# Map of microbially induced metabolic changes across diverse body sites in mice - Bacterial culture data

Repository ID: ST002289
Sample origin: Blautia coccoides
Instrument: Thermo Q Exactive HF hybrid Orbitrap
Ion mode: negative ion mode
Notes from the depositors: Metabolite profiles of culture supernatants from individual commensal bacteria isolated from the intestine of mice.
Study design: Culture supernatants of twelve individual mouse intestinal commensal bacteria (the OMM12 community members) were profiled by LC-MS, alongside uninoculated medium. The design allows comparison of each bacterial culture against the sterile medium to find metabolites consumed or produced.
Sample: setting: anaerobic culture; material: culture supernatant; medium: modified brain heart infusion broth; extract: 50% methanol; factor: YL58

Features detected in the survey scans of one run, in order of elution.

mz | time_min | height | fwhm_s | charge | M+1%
486.291 | 8.52 | 1.3e4 | 5 | - | -
88.040 | 8.53 | 8.2e4 | 5 | - | -
329.218 | 8.53 | 8.0e4 | 4 | 1 | 14
343.233 | 8.53 | 5.7e4 | 4 | - | -
433.155 | 8.53 | 3.7e4 | 3 | - | -
218.077 | 8.53 | 3.0e4 | 4 | - | -
188.067 | 8.53 | 2.6e4 | 3 | - | -
200.017 | 8.53 | 1.5e4 | 4 | - | -
329.145 | 8.53 | 1.5e4 | 2 | - | -
175.957 | 8.53 | 1.4e4 | 14 | - | -
400.182 | 8.53 | 1.2e4 | 3 | - | -
623.247 | 8.53 | 1.2e4 | 3 | - | -
115.003 | 8.53 | 1.2e4 | 6 | - | -
346.054 | 8.54 | 6.4e4 | 4 | - | -
396.187 | 8.54 | 4.3e4 | 4 | - | -
453.208 | 8.54 | 2.6e4 | 4 | - | -
429.197 | 8.54 | 2.6e4 | 3 | - | -
594.250 | 8.54 | 2.4e4 | 11 | - | -
387.234 | 8.54 | 2.2e4 | 4 | - | -
257.124 | 8.55 | 7.1e4 | 5 | 1 | 9
136.891 | 8.55 | 6.0e4 | 7 | - | -
559.234 | 8.55 | 5.3e4 | 3 | 1 | 28
78.959 | 8.55 | 3.9e4 | 3 | - | -
290.098 | 8.55 | 3.6e4 | 3 | - | -
238.993 | 8.55 | 3.2e4 | 3 | - | -
171.910 | 8.55 | 2.9e4 | 5 | - | -
543.687 | 8.55 | 2.6e4 | 4 | 2 | 40
343.208 | 8.55 | 2.6e4 | 5 | - | -
172.867 | 8.55 | 2.1e4 | 4 | - | -
135.894 | 8.55 | 1.6e4 | 8 | - | -
298.150 | 8.55 | 1.5e4 | 3 | - | -
430.229 | 8.55 | 1.5e4 | 7 | - | -
337.124 | 8.55 | 1.2e4 | 5 | - | -
393.213 | 8.55 | 1.1e4 | 3 | - | -
415.229 | 8.57 | 3.2e4 | 4 | - | -
388.146 | 8.57 | 2.8e4 | 2 | - | -
236.022 | 8.57 | 2.5e4 | 4 | - | -
549.276 | 8.57 | 1.7e4 | 4 | - | -
331.124 | 8.57 | 1.7e4 | 2 | - | -
281.026 | 8.57 | 1.3e4 | 2 | - | -
